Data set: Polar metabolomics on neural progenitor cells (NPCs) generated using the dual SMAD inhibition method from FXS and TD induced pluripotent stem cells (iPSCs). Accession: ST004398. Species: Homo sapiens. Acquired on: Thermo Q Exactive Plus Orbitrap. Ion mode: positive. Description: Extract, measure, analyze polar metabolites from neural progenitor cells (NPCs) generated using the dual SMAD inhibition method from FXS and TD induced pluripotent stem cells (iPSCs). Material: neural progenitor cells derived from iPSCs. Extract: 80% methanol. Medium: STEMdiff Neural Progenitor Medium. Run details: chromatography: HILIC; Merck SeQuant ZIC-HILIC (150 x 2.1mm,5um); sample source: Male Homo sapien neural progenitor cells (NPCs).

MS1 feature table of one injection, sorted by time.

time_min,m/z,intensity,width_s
10.76,293.134,1.3e5,11
10.76,188.176,1.2e5,73
10.76,320.109,8.0e4,10
10.76,250.051,6.4e4,27
10.76,153.288,4.6e4,6
10.76,111.044,4.2e4,23
10.76,152.107,3.8e4,23
10.78,309.165,6.8e5,11
10.78,669.079,3.7e5,11
10.78,308.082,2.4e5,10
10.78,657.122,2.0e5,11
10.78,484.116,1.2e5,11
10.78,657.149,1.1e5,9
10.78,113.060,4.4e4,23
10.78,186.077,4.4e4,19
10.78,109.065,4.1e4,7
10.81,285.069,8.3e4,13
10.81,258.110,5.0e4,39
10.81,691.060,4.8e4,10
10.81,273.189,4.4e4,23
10.81,115.076,4.0e4,16
10.81,271.227,3.9e4,14
10.83,711.126,1.3e5,9
10.83,287.027,7.3e4,10
10.83,755.089,6.8e4,11
10.83,176.093,4.9e4,9
10.83,213.094,4.8e4,59
10.85,271.053,4.8e5,11
10.85,245.077,3.0e5,11
10.85,388.181,8.8e4,56
10.85,306.075,5.8e4,47
10.85,134.045,5.0e4,7
10.85,310.096,4.8e4,57
10.85,215.094,4.2e4,16
10.88,257.153,8.3e4,56
10.88,231.061,6.8e4,10
10.88,201.123,4.3e4,16
10.90,142.939,1.8e5,10
10.90,259.021,9.3e4,11
10.90,244.024,7.4e4,7
10.90,164.921,6.1e4,9
10.90,138.091,5.5e4,81
10.90,300.974,5.2e4,9
10.90,181.097,3.4e4,13
10.93,506.944,3.4e5,13
10.93,164.128,1.9e5,20
10.93,530.034,1.5e5,13
10.93,604.922,1.4e5,11
10.93,523.972,1.1e5,13
10.93,626.904,9.4e4,9
10.93,561.969,6.8e4,7
10.93,202.997,6.7e4,10
10.93,212.085,6.6e4,78
10.93,566.925,6.2e4,7
10.93,224.979,5.4e4,6
10.93,522.932,4.3e4,6
10.93,139.098,4.2e4,11
10.95,547.972,5.1e5,11
10.95,506.958,4.8e5,11
10.95,188.116,2.5e5,11
10.95,528.942,1.7e5,10
10.95,375.223,1.1e5,13
10.95,524.956,8.3e4,13
10.95,563.950,6.2e4,7
10.95,238.180,6.0e4,79
10.95,140.071,4.1e4,14
10.95,167.082,3.9e4,9
10.95,184.133,3.7e4,23
10.97,544.942,4.8e4,10
10.97,284.295,3.8e4,13
10.97,186.222,3.7e4,22
11.00,698.971,8.8e4,9
11.00,99.067,4.9e4,62
11.00,258.027,4.6e4,7
11.00,182.118,4.4e4,37
11.00,334.962,4.2e4,10
11.00,141.077,4.0e4,23
11.00,226.180,3.6e4,14
11.02,82.066,4.1e4,42
11.02,191.093,4.0e4,11
11.02,161.082,3.8e4,22
11.02,126.128,3.5e4,10
11.05,297.057,4.8e5,11
11.05,256.030,3.5e5,11
11.05,236.998,3.2e5,11
11.05,274.040,1.5e5,10
11.05,354.007,1.5e5,13
11.05,278.012,1.0e5,14
11.05,407.030,7.9e4,6
11.05,127.050,6.2e4,50
11.05,846.944,6.0e4,7
11.05,243.026,5.6e4,17
11.05,410.958,5.5e4,7
11.05,199.108,5.4e4,20
11.05,214.253,5.0e4,36
11.05,135.067,4.7e4,27
11.05,106.087,4.6e4,24
11.05,278.211,4.4e4,19
11.05,109.065,4.1e4,65
11.05,176.093,4.0e4,37
11.07,555.000,8.9e4,11
11.07,321.075,7.9e4,11
11.07,186.008,4.5e4,19
11.07,187.097,3.6e4,14
11.07,121.101,3.3e4,14
11.09,264.071,2.6e5,11
11.09,309.129,1.7e5,13
11.09,286.053,1.0e5,10
11.09,482.931,6.6e4,20
11.09,173.129,4.1e4,81
11.09,98.985,3.9e4,7
11.09,270.315,3.6e4,17
11.09,126.103,3.4e4,14
11.12,144.102,1.4e5,37
11.12,403.999,1.4e5,20
11.12,460.949,1.2e5,20
11.12,382.959,1.2e5,14
11.12,378.959,8.8e4,14
11.12,704.943,7.0e4,9
11.12,558.926,5.7e4,11
11.12,419.976,4.6e4,20
11.12,171.142,4.6e4,17
11.12,187.181,4.5e4,22
11.14,400.970,3.2e5,16
11.14,386.061,1.8e5,14
11.14,702.979,1.1e5,11
11.14,724.962,9.7e4,14
11.14,680.999,7.9e4,9
11.14,422.952,7.4e4,13
11.14,127.039,6.2e4,20
11.14,340.019,6.2e4,29
11.14,524.900,5.2e4,24
11.14,360.069,4.8e4,9
11.14,748.909,3.7e4,10
11.14,580.908,3.6e4,10
11.17,384.967,3.9e5,26
11.17,440.962,2.1e5,20
11.17,161.128,1.7e5,17
11.17,556.138,9.4e4,9
11.17,425.981,6.9e4,24
11.17,400.941,6.4e4,24
11.17,105.045,4.3e4,9
11.19,606.084,1.4e5,11
11.19,406.949,1.1e5,26
11.19,215.154,7.6e4,26
11.19,349.124,6.2e4,6
11.19,191.093,6.0e4,9
11.21,168.138,5.3e4,95
11.24,284.961,4.6e4,13
11.24,135.067,3.8e4,9
11.26,483.992,6.2e5,14
11.26,505.958,1.1e5,13
11.26,199.170,5.8e4,118
11.26,177.113,3.1e4,24
11.29,298.187,1.8e5,27
11.29,505.976,1.0e5,16
11.29,436.342,4.2e4,34
11.29,124.053,4.0e4,9
11.31,206.055,4.7e4,9
11.31,603.938,4.2e4,9
11.31,232.170,4.0e4,13
11.33,178.098,4.4e4,27
11.33,74.099,3.7e4,20
11.36,353.003,9.1e4,14
11.36,204.007,4.7e4,19
11.36,208.170,4.2e4,13
11.36,186.008,3.7e4,16
11.38,351.151,4.2e5,10
11.38,328.075,4.1e5,10
11.38,263.087,1.8e5,11
11.38,344.049,9.0e4,10
11.38,126.103,3.3e4,14
11.41,85.040,4.8e4,13
11.41,120.089,4.2e4,23
11.41,147.055,4.1e4,12
11.41,223.075,3.9e4,10
11.41,111.075,3.9e4,7
11.41,357.934,3.5e4,14
11.41,259.957,3.1e4,10
11.43,132.077,4.9e5,7
11.43,146.118,8.0e4,10
11.43,215.154,5.8e4,13
11.45,239.106,2.4e5,9
11.45,129.139,5.2e4,19
11.45,199.108,5.1e4,33
11.45,105.070,5.1e4,111
11.45,143.118,4.8e4,23
11.45,191.093,4.7e4,49
11.45,197.129,4.5e4,10
11.45,183.149,4.3e4,27
11.48,171.138,4.5e4,42
11.48,284.295,4.4e4,27
11.48,105.045,4.0e4,26
11.48,141.077,3.9e4,29
11.50,99.067,6.6e4,7
11.50,222.149,3.5e4,10
11.50,122.060,3.5e4,7
11.50,246.170,3.2e4,9
11.53,163.108,3.7e4,10
11.53,255.195,3.6e4,19
